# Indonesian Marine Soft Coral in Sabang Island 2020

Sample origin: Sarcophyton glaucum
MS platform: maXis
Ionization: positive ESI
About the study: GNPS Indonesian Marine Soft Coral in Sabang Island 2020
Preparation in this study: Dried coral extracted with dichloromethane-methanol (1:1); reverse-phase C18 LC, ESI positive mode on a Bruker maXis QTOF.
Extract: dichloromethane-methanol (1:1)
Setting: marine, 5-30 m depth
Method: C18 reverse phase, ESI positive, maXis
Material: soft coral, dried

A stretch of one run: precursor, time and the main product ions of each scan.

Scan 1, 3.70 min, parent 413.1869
M/Z | height
---: | ---:
98.956 | 0.05
121.071 | 0.03
137.107 | 0.05
145.079 | 0.04
149.071 | 0.04
159.095 | 0.04
173.073 | 0.05
175.096 | 0.03
183.098 | 0.03
187.126 | 0.04
269.179 | 0.04
309.170 | 0.05
311.165 | 0.04
351.146 | 0.06
353.163 | 0.78
354.164 | 0.10
355.182 | 0.08
369.190 | 0.04
371.174 | 0.04
375.206 | 0.04
411.204 | 0.07
413.188 | 1.00

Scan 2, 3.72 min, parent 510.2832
M/Z | height
---: | ---:
119.056 | 0.06
134.072 | 0.11
140.041 | 0.05
159.093 | 0.07
166.062 | 0.21
169.076 | 0.06
185.084 | 0.05
194.094 | 0.12
195.101 | 0.07
234.129 | 0.21
236.122 | 0.12
268.110 | 0.07
269.111 | 0.06
371.146 | 0.05
386.259 | 0.49
387.268 | 0.16
446.283 | 0.96
447.280 | 0.29
448.291 | 0.08
450.262 | 0.17
495.255 | 0.09
510.281 | 1.00

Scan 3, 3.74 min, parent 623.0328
M/Z | height
---: | ---:
289.933 | 0.04
331.944 | 0.09
351.951 | 0.05
373.957 | 0.04
393.964 | 0.17
413.971 | 0.12
415.966 | 0.09
455.983 | 0.15
457.980 | 0.05
475.988 | 0.15
477.984 | 0.33
478.978 | 0.04
540.004 | 0.84
541.007 | 0.09
558.016 | 0.28
623.031 | 1.00

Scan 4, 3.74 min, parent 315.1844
M/Z | height
---: | ---:
81.035 | 0.34
93.037 | 0.55
105.040 | 0.88
107.055 | 0.41
119.057 | 1.00
121.073 | 0.37
131.058 | 0.67
133.075 | 0.84
145.075 | 0.60
147.057 | 0.38
147.091 | 0.76
156.067 | 0.41
157.078 | 0.41
159.056 | 0.34
159.093 | 0.50
161.073 | 0.37
163.052 | 0.35
169.077 | 0.53
171.094 | 0.66
183.095 | 0.41
197.111 | 0.39
199.092 | 0.36

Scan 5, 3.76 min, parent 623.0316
M/Z | height
---: | ---:
331.943 | 0.05
351.949 | 0.05
393.964 | 0.18
395.960 | 0.04
413.971 | 0.11
415.967 | 0.13
455.983 | 0.14
457.979 | 0.05
475.990 | 0.17
477.986 | 0.34
478.978 | 0.05
540.004 | 0.84
541.008 | 0.09
558.015 | 0.23
623.032 | 1.00

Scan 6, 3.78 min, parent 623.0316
M/Z | height
---: | ---:
269.922 | 0.05
287.936 | 0.04
289.931 | 0.07
311.935 | 0.05
331.943 | 0.11
333.939 | 0.06
351.951 | 0.08
353.946 | 0.05
373.957 | 0.04
393.961 | 0.22
413.970 | 0.13
415.967 | 0.12
455.981 | 0.18
475.989 | 0.24
477.986 | 0.35
540.004 | 0.99
541.007 | 0.12
558.016 | 0.31
623.030 | 1.00

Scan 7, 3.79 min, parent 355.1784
M/Z | height
---: | ---:
105.038 | 0.11
129.042 | 0.09
131.060 | 0.10
135.052 | 0.08
141.043 | 0.08
143.061 | 0.19
145.074 | 0.09
147.055 | 0.11
155.061 | 0.11
157.078 | 0.10
167.060 | 0.08
169.076 | 0.10
171.095 | 0.10
173.109 | 0.10
195.097 | 0.17
197.112 | 0.10
201.108 | 0.13
209.114 | 0.15
236.140 | 0.09
279.160 | 0.08
320.190 | 0.08
355.180 | 1.00

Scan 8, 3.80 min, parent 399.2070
M/Z | height
---: | ---:
131.057 | 0.04
145.075 | 0.06
157.078 | 0.04
159.094 | 0.05
169.077 | 0.10
183.093 | 0.05
185.110 | 0.03
195.098 | 0.04
197.112 | 0.04
211.131 | 0.04
319.157 | 0.11
320.159 | 0.03
337.164 | 0.12
339.186 | 0.13
340.186 | 0.05
341.199 | 0.13
342.200 | 0.05
379.178 | 0.16
380.181 | 0.03
381.190 | 0.12
397.192 | 0.31
399.207 | 1.00

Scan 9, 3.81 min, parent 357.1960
M/Z | height
---: | ---:
105.039 | 0.42
119.057 | 0.41
131.058 | 0.57
143.059 | 0.45
145.075 | 0.58
147.055 | 0.49
151.051 | 0.40
155.061 | 0.51
157.077 | 0.36
159.092 | 0.33
167.061 | 0.26
169.078 | 0.41
171.093 | 0.27
181.080 | 0.32
182.088 | 0.31
183.095 | 0.31
195.096 | 0.47
197.112 | 1.00
201.107 | 0.43
209.114 | 0.34
215.125 | 0.39
251.163 | 0.25

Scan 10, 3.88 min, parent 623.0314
M/Z | height
---: | ---:
289.930 | 0.05
331.944 | 0.06
351.951 | 0.06
393.964 | 0.16
413.970 | 0.09
415.967 | 0.09
455.984 | 0.13
457.982 | 0.04
475.989 | 0.17
477.986 | 0.25
478.983 | 0.03
540.004 | 0.74
541.008 | 0.07
558.015 | 0.20
623.032 | 1.00

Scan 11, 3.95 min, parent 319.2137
M/Z | height
---: | ---:
93.037 | 0.33
105.038 | 0.51
107.055 | 0.42
109.071 | 0.31
119.056 | 0.55
121.072 | 0.32
131.058 | 0.48
133.073 | 0.43
143.060 | 0.40
145.076 | 0.62
147.092 | 0.44
157.078 | 0.47
159.093 | 0.35
169.078 | 0.34
171.094 | 0.34
173.109 | 0.27
175.090 | 0.46
183.096 | 0.51
197.111 | 0.35
201.106 | 0.33
253.180 | 0.36
319.214 | 1.00

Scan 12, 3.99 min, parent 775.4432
M/Z | height
---: | ---:
80.915 | 0.01
125.071 | 0.01
221.137 | 0.01
337.169 | 0.03
339.188 | 0.03
341.202 | 0.03
343.217 | 0.03
353.164 | 0.02
355.182 | 0.02
381.198 | 0.04
382.200 | 0.02
385.192 | 0.07
397.191 | 0.15
398.197 | 0.04
399.207 | 1.00
400.211 | 0.29
401.216 | 0.09
402.232 | 0.02
403.243 | 0.02
429.181 | 0.02
457.212 | 0.05
458.220 | 0.01

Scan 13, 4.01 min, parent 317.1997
M/Z | height
---: | ---:
93.037 | 0.54
105.039 | 0.68
107.055 | 0.91
119.057 | 0.82
131.059 | 0.63
133.075 | 0.76
135.053 | 0.43
143.059 | 0.75
145.077 | 0.85
147.056 | 0.41
147.090 | 0.58
149.069 | 0.51
157.077 | 0.66
159.093 | 1.00
161.072 | 0.66
171.095 | 0.60
173.110 | 0.37
183.096 | 0.47
185.111 | 0.39
197.110 | 0.41
199.129 | 0.43
213.145 | 0.41

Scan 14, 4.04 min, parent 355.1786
M/Z | height
---: | ---:
105.039 | 0.08
117.039 | 0.10
143.058 | 0.11
145.074 | 0.09
149.066 | 0.07
155.064 | 0.09
157.078 | 0.09
159.093 | 0.10
161.108 | 0.08
166.052 | 0.09
169.077 | 0.12
171.095 | 0.11
173.109 | 0.07
183.097 | 0.09
185.112 | 0.08
195.100 | 0.08
209.114 | 0.13
211.127 | 0.07
251.168 | 0.07
297.170 | 0.08
353.160 | 0.11
355.179 | 1.00

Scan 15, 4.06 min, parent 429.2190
M/Z | height
---: | ---:
95.052 | 0.01
132.061 | 0.01
137.032 | 0.02
145.075 | 0.02
149.105 | 0.02
158.082 | 0.01
159.058 | 0.02
175.053 | 0.01
182.092 | 0.01
192.018 | 0.01
211.130 | 0.02
215.164 | 0.01
223.080 | 0.02
249.155 | 0.01
304.215 | 0.02
369.195 | 0.16
370.152 | 0.01
370.197 | 0.05
371.199 | 0.02
411.208 | 0.01
427.233 | 0.01
429.220 | 1.00

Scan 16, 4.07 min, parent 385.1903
M/Z | height
---: | ---:
121.037 | 0.14
121.074 | 0.19
133.073 | 0.17
145.079 | 0.15
147.090 | 0.21
157.075 | 0.15
158.076 | 0.11
159.093 | 0.14
169.080 | 0.12
176.974 | 0.12
194.077 | 0.10
197.037 | 0.11
285.127 | 0.12
312.166 | 0.10
323.153 | 0.11
325.127 | 0.19
325.206 | 0.16
353.163 | 0.41
369.196 | 0.18
383.178 | 0.32
383.203 | 0.28
385.194 | 1.00

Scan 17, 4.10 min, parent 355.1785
M/Z | height
---: | ---:
107.053 | 0.06
130.973 | 0.09
131.058 | 0.08
133.075 | 0.09
143.060 | 0.07
147.006 | 0.08
148.986 | 0.07
155.063 | 0.06
157.077 | 0.08
169.078 | 0.12
181.081 | 0.09
184.101 | 0.06
189.107 | 0.08
191.003 | 0.08
191.087 | 0.06
197.114 | 0.09
213.109 | 0.07
221.112 | 0.10
331.151 | 0.06
353.165 | 0.14
353.199 | 0.06
355.180 | 1.00

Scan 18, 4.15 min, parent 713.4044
M/Z | height
---: | ---:
337.172 | 0.02
339.183 | 1.00
340.187 | 0.21
341.195 | 0.06
342.202 | 0.02
343.218 | 0.01
357.194 | 0.02
381.199 | 0.01
397.192 | 0.47
398.195 | 0.13
399.207 | 0.15
400.210 | 0.03
401.222 | 0.03

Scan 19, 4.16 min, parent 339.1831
M/Z | height
---: | ---:
95.017 | 0.03
105.038 | 0.03
124.991 | 0.02
136.037 | 0.04
137.032 | 0.02
137.072 | 0.02
138.984 | 0.02
143.061 | 0.05
157.077 | 0.05
159.094 | 0.02
169.080 | 0.04
175.084 | 0.03
181.081 | 0.04
191.125 | 0.02
220.070 | 0.03
224.889 | 0.02
225.146 | 0.02
258.933 | 0.02
259.154 | 0.02
277.168 | 0.05
337.190 | 0.04
339.183 | 1.00

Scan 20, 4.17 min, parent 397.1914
M/Z | height
---: | ---:
105.038 | 0.06
107.055 | 0.08
115.029 | 0.06
119.054 | 0.05
130.977 | 0.05
131.059 | 0.09
133.074 | 0.08
139.046 | 0.05
141.046 | 0.07
145.075 | 0.10
147.090 | 0.05
161.108 | 0.06
171.093 | 0.06
175.058 | 0.05
205.104 | 0.09
337.171 | 0.17
338.172 | 0.07
339.182 | 0.62
340.185 | 0.08
341.199 | 0.06
395.205 | 0.07
397.192 | 1.00

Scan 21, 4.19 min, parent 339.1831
M/Z | height
---: | ---:
93.037 | 0.01
95.052 | 0.02
107.055 | 0.02
118.049 | 0.01
123.051 | 0.01
125.029 | 0.01
144.071 | 0.01
145.036 | 0.01
147.052 | 0.01
147.093 | 0.01
157.074 | 0.01
168.073 | 0.02
181.078 | 0.01
183.098 | 0.02
195.004 | 0.01
214.897 | 0.01
229.107 | 0.01
241.101 | 0.01
277.165 | 0.02
282.145 | 0.01
337.172 | 0.02
339.183 | 1.00

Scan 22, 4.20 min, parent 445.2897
M/Z | height
---: | ---:
107.054 | 0.07
137.033 | 0.31
147.054 | 0.07
155.054 | 0.08
161.069 | 0.07
163.015 | 0.09
173.113 | 0.10
175.052 | 0.10
177.069 | 0.08
189.070 | 0.08
223.044 | 0.10
259.086 | 0.10
285.172 | 0.07
341.169 | 0.08
383.176 | 1.00
383.210 | 0.30
384.189 | 0.08
384.211 | 0.10
385.178 | 0.15
387.200 | 0.08
443.201 | 0.67
443.236 | 0.34

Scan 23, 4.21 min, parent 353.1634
M/Z | height
---: | ---:
79.022 | 0.03
81.034 | 0.03
105.038 | 0.06
107.018 | 0.03
107.056 | 0.03
109.036 | 0.05
123.053 | 0.03
130.977 | 0.04
131.064 | 0.03
135.054 | 0.03
145.076 | 0.03
146.055 | 0.03
148.988 | 0.04
171.097 | 0.03
184.103 | 0.03
185.113 | 0.03
191.003 | 0.04
198.080 | 0.03
199.093 | 0.03
221.031 | 0.03
237.118 | 0.03
353.163 | 1.00

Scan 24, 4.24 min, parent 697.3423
M/Z | height
---: | ---:
276.117 | 0.02
295.068 | 0.01
339.180 | 0.01
347.088 | 0.01
353.162 | 0.01
357.148 | 0.05
358.146 | 0.01
365.098 | 0.01
397.193 | 0.01
421.126 | 0.01
533.269 | 0.02
534.266 | 0.01
535.285 | 0.10
536.288 | 0.02
537.290 | 0.01
694.335 | 0.01
695.327 | 0.13
697.342 | 1.00

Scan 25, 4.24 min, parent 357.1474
M/Z | height
---: | ---:
98.944 | 0.11
119.057 | 0.10
130.975 | 0.32
145.075 | 0.10
147.006 | 0.23
148.987 | 0.24
156.012 | 1.00
158.973 | 0.23
176.985 | 0.13
191.002 | 0.12
195.095 | 0.10
203.002 | 0.12
209.113 | 0.09
228.040 | 0.23
237.045 | 0.17
251.163 | 0.14
276.116 | 0.43
293.040 | 0.32
311.051 | 0.23
315.152 | 0.27
355.179 | 0.51
357.147 | 0.39

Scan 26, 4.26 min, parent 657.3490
M/Z | height
---: | ---:
84.995 | 0.07
91.007 | 0.09
96.997 | 0.07
127.012 | 0.12
145.023 | 0.09
159.092 | 0.09
161.108 | 0.17
171.094 | 0.09
183.045 | 0.08
241.181 | 0.09
259.191 | 0.07
333.231 | 0.32
334.235 | 0.08
339.183 | 1.00
340.188 | 0.22
341.198 | 0.35
343.213 | 0.11
353.159 | 0.08
355.179 | 0.15
356.186 | 0.07
357.193 | 0.11
657.349 | 0.07

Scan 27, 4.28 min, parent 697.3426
M/Z | height
---: | ---:
337.166 | 0.02
339.184 | 0.07
340.190 | 0.02
353.164 | 0.04
355.183 | 0.01
357.151 | 0.02
365.097 | 0.02
369.197 | 0.01
371.214 | 0.02
382.193 | 0.01
383.188 | 0.02
383.214 | 0.02
385.195 | 0.01
397.193 | 0.07
398.197 | 0.01
399.204 | 0.03
421.124 | 0.01
533.276 | 0.02
535.286 | 0.07
536.294 | 0.04
695.326 | 0.13
697.343 | 1.00

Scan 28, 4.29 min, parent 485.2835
M/Z | height
---: | ---:
95.054 | 0.01
104.077 | 0.01
105.040 | 0.01
107.056 | 0.01
119.057 | 0.02
121.073 | 0.01
133.074 | 0.01
135.089 | 0.04
137.033 | 0.14
138.037 | 0.02
147.089 | 0.01
149.034 | 0.01
161.110 | 0.01
175.053 | 0.03
177.068 | 0.01
203.087 | 0.02
215.089 | 0.01
217.177 | 0.02
411.210 | 0.01
427.201 | 0.01
483.267 | 0.04
485.284 | 1.00

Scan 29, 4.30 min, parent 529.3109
M/Z | height
---: | ---:
339.178 | 0.01
349.192 | 0.01
357.166 | 0.01
451.272 | 0.01
467.271 | 0.01
469.288 | 0.37
470.291 | 0.13
471.293 | 0.02
511.314 | 0.01
526.282 | 0.01
527.295 | 0.05
529.311 | 1.00

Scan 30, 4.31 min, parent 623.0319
M/Z | height
---: | ---:
269.923 | 0.04
289.929 | 0.04
331.942 | 0.07
333.942 | 0.04
351.951 | 0.08
353.947 | 0.04
393.964 | 0.18
395.961 | 0.04
413.973 | 0.09
415.965 | 0.12
455.982 | 0.16
457.980 | 0.04
475.989 | 0.19
477.987 | 0.27
478.985 | 0.04
540.004 | 0.88
541.006 | 0.11
558.015 | 0.26
623.032 | 1.00

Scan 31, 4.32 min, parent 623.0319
M/Z | height
---: | ---:
287.936 | 0.04
289.933 | 0.04
290.913 | 0.05
331.944 | 0.10
333.942 | 0.04
351.951 | 0.07
353.947 | 0.04
373.955 | 0.04
393.965 | 0.19
413.970 | 0.15
415.966 | 0.13
455.983 | 0.15
475.989 | 0.22
477.985 | 0.38
478.985 | 0.06
540.004 | 0.87
541.007 | 0.09
558.014 | 0.29
623.031 | 1.00

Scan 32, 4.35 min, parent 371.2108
M/Z | height
---: | ---:
93.037 | 0.02
95.051 | 0.02
109.070 | 0.01
121.071 | 0.02
133.073 | 0.03
147.054 | 0.01
147.093 | 0.02
157.072 | 0.02
171.094 | 0.02
195.097 | 0.02
201.105 | 0.02
206.908 | 0.02
211.134 | 0.02
213.110 | 0.01
263.172 | 0.02
269.097 | 0.02
321.021 | 0.01
332.181 | 0.01
353.201 | 0.14
354.199 | 0.06
369.195 | 0.28
371.210 | 1.00

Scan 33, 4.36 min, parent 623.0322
M/Z | height
---: | ---:
289.929 | 0.07
331.944 | 0.11
351.948 | 0.06
393.964 | 0.16
413.972 | 0.09
415.965 | 0.12
455.982 | 0.15
457.980 | 0.06
475.991 | 0.19
477.986 | 0.35
478.987 | 0.04
540.003 | 0.84
541.008 | 0.10
558.015 | 0.25
623.031 | 1.00

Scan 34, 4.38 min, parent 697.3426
M/Z | height
---: | ---:
276.117 | 0.02
281.175 | 0.01
339.183 | 0.03
347.089 | 0.01
357.148 | 0.03
358.153 | 0.01
361.164 | 0.01
363.162 | 0.01
379.175 | 0.01
381.197 | 0.02
383.174 | 0.04
383.212 | 0.02
384.180 | 0.01
385.190 | 0.01
385.227 | 0.01
535.286 | 0.11
536.288 | 0.03
537.286 | 0.01
697.343 | 1.00

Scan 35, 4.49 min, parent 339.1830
M/Z | height
---: | ---:
91.023 | 0.01
105.038 | 0.01
107.053 | 0.01
119.058 | 0.01
131.061 | 0.02
145.040 | 0.01
145.075 | 0.02
156.067 | 0.02
159.094 | 0.02
165.066 | 0.01
167.013 | 0.01
169.079 | 0.01
171.096 | 0.01
181.032 | 0.01
185.111 | 0.01
186.083 | 0.01
197.111 | 0.01
198.030 | 0.01
201.109 | 0.01
321.171 | 0.02
329.167 | 0.01
339.182 | 1.00

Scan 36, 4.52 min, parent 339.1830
M/Z | height
---: | ---:
93.037 | 0.01
95.053 | 0.01
105.037 | 0.02
119.059 | 0.02
130.050 | 0.01
131.056 | 0.02
137.068 | 0.01
143.064 | 0.02
144.992 | 0.01
145.073 | 0.01
147.090 | 0.01
157.079 | 0.01
159.093 | 0.01
169.078 | 0.01
181.102 | 0.01
211.127 | 0.01
221.031 | 0.01
295.139 | 0.01
312.160 | 0.01
321.166 | 0.02
337.176 | 0.01
339.183 | 1.00

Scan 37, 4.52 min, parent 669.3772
M/Z | height
---: | ---:
339.184 | 0.07
340.187 | 0.01
353.163 | 1.00
354.166 | 0.22
355.179 | 0.63
356.182 | 0.11
357.191 | 0.02
371.175 | 0.01

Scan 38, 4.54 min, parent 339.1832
M/Z | height
---: | ---:
80.999 | 0.01
98.943 | 0.02
106.044 | 0.02
107.054 | 0.04
119.055 | 0.04
121.074 | 0.03
123.090 | 0.02
131.059 | 0.02
143.059 | 0.02
147.093 | 0.01
156.068 | 0.01
156.989 | 0.01
157.077 | 0.02
159.096 | 0.02
165.070 | 0.01
180.072 | 0.01
189.016 | 0.01
195.099 | 0.01
197.036 | 0.01
321.176 | 0.03
337.162 | 0.02
339.183 | 1.00

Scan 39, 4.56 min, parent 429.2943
M/Z | height
---: | ---:
81.035 | 0.07
107.056 | 0.06
109.070 | 0.04
121.073 | 0.06
135.090 | 0.07
137.033 | 1.00
138.037 | 0.11
147.090 | 0.06
153.105 | 0.05
161.036 | 0.05
175.054 | 0.23
176.057 | 0.07
177.068 | 0.08
189.070 | 0.09
191.086 | 0.06
201.071 | 0.08
203.085 | 0.09
215.088 | 0.12
229.105 | 0.09
369.196 | 0.05
411.283 | 0.05
427.207 | 0.08

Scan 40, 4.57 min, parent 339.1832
M/Z | height
---: | ---:
93.037 | 0.04
95.053 | 0.06
105.038 | 0.05
107.054 | 0.06
109.069 | 0.07
119.055 | 0.04
121.070 | 0.09
131.057 | 0.05
133.075 | 0.04
135.089 | 0.06
137.107 | 0.03
139.086 | 0.04
143.060 | 0.03
149.108 | 0.05
150.114 | 0.04
159.094 | 0.03
163.122 | 0.03
175.125 | 0.03
177.141 | 0.04
181.102 | 0.06
213.069 | 0.03
339.184 | 1.00

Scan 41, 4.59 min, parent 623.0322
M/Z | height
---: | ---:
269.923 | 0.04
331.945 | 0.08
351.951 | 0.06
393.965 | 0.19
413.970 | 0.16
415.965 | 0.14
455.982 | 0.16
457.978 | 0.08
475.990 | 0.17
477.986 | 0.34
540.005 | 0.94
541.005 | 0.09
558.016 | 0.29
559.014 | 0.05
623.033 | 1.00

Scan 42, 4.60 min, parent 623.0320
M/Z | height
---: | ---:
125.963 | 0.04
287.933 | 0.04
289.930 | 0.06
290.914 | 0.04
291.925 | 0.04
329.948 | 0.04
331.943 | 0.12
351.951 | 0.09
353.945 | 0.04
393.963 | 0.20
395.963 | 0.05
413.971 | 0.11
415.966 | 0.11
455.985 | 0.16
457.981 | 0.07
475.989 | 0.17
477.985 | 0.33
478.985 | 0.07
540.005 | 0.93
541.006 | 0.09
558.016 | 0.31
623.032 | 1.00

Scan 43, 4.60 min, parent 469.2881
M/Z | height
---: | ---:
123.012 | 0.03
126.098 | 0.02
133.075 | 0.02
145.037 | 0.02
205.069 | 0.02
291.076 | 0.02
331.218 | 0.03
339.183 | 0.05
346.171 | 0.02
350.048 | 0.02
367.218 | 0.04
368.225 | 0.03
395.217 | 0.03
405.353 | 0.02
409.193 | 0.03
423.137 | 0.02
467.273 | 0.44
469.288 | 1.00

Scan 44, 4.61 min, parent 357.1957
M/Z | height
---: | ---:
105.040 | 0.19
119.056 | 0.36
129.044 | 0.19
131.058 | 0.39
133.074 | 0.50
143.059 | 0.44
145.075 | 0.26
147.092 | 0.17
155.062 | 0.20
157.077 | 0.38
159.094 | 0.25
167.060 | 0.29
169.079 | 0.34
171.095 | 0.25
181.078 | 0.31
185.111 | 0.37
195.097 | 0.20
209.113 | 0.24
211.131 | 0.22
237.109 | 0.23
355.180 | 1.00
357.192 | 0.49

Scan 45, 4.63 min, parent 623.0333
M/Z | height
---: | ---:
125.963 | 0.05
269.923 | 0.05
289.929 | 0.05
331.944 | 0.08
351.950 | 0.06
353.951 | 0.05
393.963 | 0.16
395.958 | 0.05
413.973 | 0.10
415.966 | 0.13
455.983 | 0.20
457.977 | 0.07
475.990 | 0.23
477.985 | 0.35
540.003 | 0.88
541.008 | 0.10
558.015 | 0.29
623.031 | 1.00

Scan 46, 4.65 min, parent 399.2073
M/Z | height
---: | ---:
93.039 | 0.02
95.054 | 0.02
98.942 | 0.03
105.039 | 0.03
107.055 | 0.02
121.073 | 0.02
123.088 | 0.02
129.044 | 0.02
133.071 | 0.03
135.091 | 0.03
145.077 | 0.06
147.092 | 0.02
155.061 | 0.02
157.078 | 0.03
337.167 | 0.02
339.183 | 0.50
340.188 | 0.12
341.199 | 0.11
355.150 | 0.04
373.164 | 0.02
397.190 | 0.08
399.207 | 1.00

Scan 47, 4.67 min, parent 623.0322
M/Z | height
---: | ---:
289.932 | 0.05
331.943 | 0.09
351.950 | 0.05
393.964 | 0.14
413.970 | 0.08
415.964 | 0.09
455.982 | 0.14
457.980 | 0.05
475.990 | 0.13
477.985 | 0.28
540.004 | 0.72
541.005 | 0.07
558.016 | 0.25
623.031 | 1.00

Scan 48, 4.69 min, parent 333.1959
M/Z | height
---: | ---:
107.055 | 0.04
109.071 | 0.07
121.072 | 0.05
135.054 | 0.04
137.070 | 0.08
149.071 | 0.13
165.068 | 1.00
166.072 | 0.09
175.090 | 0.06
177.069 | 0.10
189.070 | 0.14
190.077 | 0.04
191.086 | 0.07
203.087 | 0.36
204.090 | 0.05
205.103 | 0.08
213.109 | 0.03
217.103 | 0.05
245.137 | 0.03
273.133 | 0.03
283.155 | 0.06
301.168 | 0.07

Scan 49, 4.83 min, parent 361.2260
M/Z | height
---: | ---:
93.037 | 0.03
95.052 | 0.03
105.039 | 0.05
117.041 | 0.03
119.056 | 0.04
121.072 | 0.04
143.061 | 0.03
145.073 | 0.03
147.056 | 0.03
147.092 | 0.03
157.077 | 0.03
159.094 | 0.04
169.080 | 0.04
171.093 | 0.04
195.094 | 0.03
197.112 | 0.08
199.128 | 0.03
209.114 | 0.04
301.201 | 0.51
302.205 | 0.09
359.209 | 0.04
361.227 | 1.00

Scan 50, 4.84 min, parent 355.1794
M/Z | height
---: | ---:
93.037 | 0.05
105.038 | 0.03
107.054 | 0.03
109.071 | 0.02
119.056 | 0.03
131.058 | 0.02
133.074 | 0.04
143.057 | 0.03
145.073 | 0.02
147.059 | 0.02
156.073 | 0.02
157.077 | 0.04
171.094 | 0.02
175.008 | 0.02
183.096 | 0.03
195.097 | 0.02
197.110 | 0.03
213.132 | 0.02
289.137 | 0.03
297.134 | 0.02
301.207 | 0.04
355.179 | 1.00

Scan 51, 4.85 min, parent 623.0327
M/Z | height
---: | ---:
289.930 | 0.05
290.914 | 0.04
291.926 | 0.05
311.934 | 0.04
331.942 | 0.11
351.951 | 0.06
353.945 | 0.04
393.964 | 0.17
395.958 | 0.04
413.971 | 0.13
415.967 | 0.09
455.983 | 0.14
457.980 | 0.05
475.990 | 0.19
477.985 | 0.29
478.984 | 0.04
540.004 | 0.77
541.006 | 0.12
558.016 | 0.29
623.032 | 1.00

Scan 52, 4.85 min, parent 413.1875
M/Z | height
---: | ---:
105.040 | 0.02
119.057 | 0.03
133.076 | 0.02
135.088 | 0.03
145.074 | 0.03
157.075 | 0.03
159.094 | 0.03
169.079 | 0.02
173.111 | 0.03
185.112 | 0.04
211.129 | 0.04
229.142 | 0.04
253.178 | 0.03
271.192 | 0.02
335.156 | 0.03
353.163 | 0.62
354.166 | 0.12
355.175 | 0.07
379.326 | 0.08
396.225 | 0.05
397.341 | 0.09
413.186 | 1.00

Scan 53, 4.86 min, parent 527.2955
M/Z | height
---: | ---:
242.107 | 0.01
467.272 | 0.29
468.276 | 0.09
469.279 | 0.02
527.295 | 1.00

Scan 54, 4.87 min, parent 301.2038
M/Z | height
---: | ---:
81.035 | 0.27
93.037 | 0.33
105.039 | 0.83
107.055 | 0.49
109.071 | 0.30
119.057 | 0.65
121.073 | 0.27
131.059 | 0.70
133.074 | 0.48
143.060 | 0.50
145.075 | 0.73
147.091 | 0.47
151.050 | 0.35
157.077 | 1.00
159.093 | 0.61
171.094 | 0.49
173.110 | 0.30
185.112 | 0.51
199.128 | 0.53
203.087 | 0.28
255.195 | 0.56
301.204 | 0.29

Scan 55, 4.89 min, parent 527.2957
M/Z | height
---: | ---:
242.107 | 0.01
347.178 | 0.01
467.272 | 0.36
468.276 | 0.12
469.279 | 0.02
527.295 | 1.00

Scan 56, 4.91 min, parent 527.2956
M/Z | height
---: | ---:
347.181 | 0.01
361.228 | 0.01
467.272 | 0.33
468.276 | 0.09
469.282 | 0.02
471.341 | 0.01
525.277 | 0.02
527.295 | 1.00

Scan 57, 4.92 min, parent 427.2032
M/Z | height
---: | ---:
83.051 | 0.04
105.038 | 0.03
131.058 | 0.05
133.072 | 0.03
145.074 | 0.04
147.091 | 0.03
155.062 | 0.04
157.076 | 0.06
171.092 | 0.03
183.096 | 0.05
199.128 | 0.03
203.084 | 0.08
211.128 | 0.04
227.125 | 0.03
239.162 | 0.03
297.125 | 0.03
367.179 | 1.00
368.183 | 0.26
369.190 | 0.13
377.309 | 0.03
395.328 | 0.03
427.204 | 0.71

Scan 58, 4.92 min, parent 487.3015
M/Z | height
---: | ---:
95.053 | 0.18
105.039 | 0.21
107.055 | 0.23
109.072 | 0.24
123.087 | 0.12
133.075 | 0.28
135.089 | 0.60
137.033 | 1.00
145.075 | 0.16
147.090 | 0.28
149.107 | 0.14
161.036 | 0.15
161.109 | 0.25
163.013 | 0.20
165.030 | 0.26
175.052 | 0.21
176.986 | 0.13
177.069 | 0.14
187.124 | 0.12
189.069 | 0.20
201.072 | 0.12
215.159 | 0.17

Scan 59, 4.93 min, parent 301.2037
M/Z | height
---: | ---:
81.036 | 0.31
93.037 | 0.60
105.039 | 0.62
107.055 | 0.67
119.056 | 0.69
121.072 | 0.32
131.059 | 0.60
133.074 | 0.49
135.089 | 0.54
143.059 | 0.34
145.075 | 1.00
147.092 | 0.73
157.078 | 0.75
159.092 | 0.91
161.111 | 0.33
169.080 | 0.31
171.094 | 0.42
173.109 | 0.32
183.095 | 0.39
185.112 | 0.39
187.127 | 0.31
199.130 | 0.46

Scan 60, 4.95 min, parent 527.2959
M/Z | height
---: | ---:
109.071 | 0.01
120.937 | 0.01
121.072 | 0.01
158.973 | 0.01
211.190 | 0.01
271.089 | 0.01
273.115 | 0.01
341.190 | 0.01
342.201 | 0.01
383.199 | 0.01
391.239 | 0.01
395.305 | 0.01
405.231 | 0.01
465.257 | 0.01
467.273 | 0.30
468.275 | 0.09
469.282 | 0.02
471.343 | 0.02
493.345 | 0.01
509.284 | 0.01
525.285 | 0.03
527.295 | 1.00

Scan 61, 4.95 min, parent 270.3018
M/Z | height
---: | ---:
81.034 | 0.01
102.096 | 0.04
105.041 | 0.01
107.054 | 0.01
119.057 | 0.01
131.058 | 0.01
143.062 | 0.01
145.076 | 0.01
147.093 | 0.01
148.988 | 0.01
157.075 | 0.02
159.093 | 0.02
161.110 | 0.01
171.094 | 0.02
173.110 | 0.01
184.185 | 0.03
185.107 | 0.01
186.200 | 0.28
187.204 | 0.03
198.117 | 0.01
213.147 | 0.01
270.302 | 1.00

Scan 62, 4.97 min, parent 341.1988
M/Z | height
---: | ---:
95.050 | 0.01
105.039 | 0.01
119.057 | 0.02
121.074 | 0.02
131.059 | 0.02
133.074 | 0.01
135.090 | 0.01
141.042 | 0.01
143.058 | 0.01
145.073 | 0.01
157.077 | 0.02
159.095 | 0.01
161.105 | 0.01
175.091 | 0.01
185.114 | 0.01
197.112 | 0.02
201.145 | 0.01
211.123 | 0.01
323.190 | 0.01
325.204 | 0.02
339.180 | 0.04
341.199 | 1.00

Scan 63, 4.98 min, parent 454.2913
M/Z | height
---: | ---:
108.025 | 0.02
121.034 | 0.04
125.019 | 0.01
152.045 | 0.06
166.060 | 0.04
191.119 | 0.01
222.132 | 0.02
233.169 | 0.04
290.244 | 0.06
306.228 | 0.05
319.250 | 0.08
360.276 | 0.02
374.294 | 0.08
375.296 | 0.03
376.271 | 0.01
390.291 | 1.00
391.295 | 0.24
392.299 | 0.02
393.189 | 0.01
439.266 | 0.03
440.269 | 0.02
454.292 | 0.55
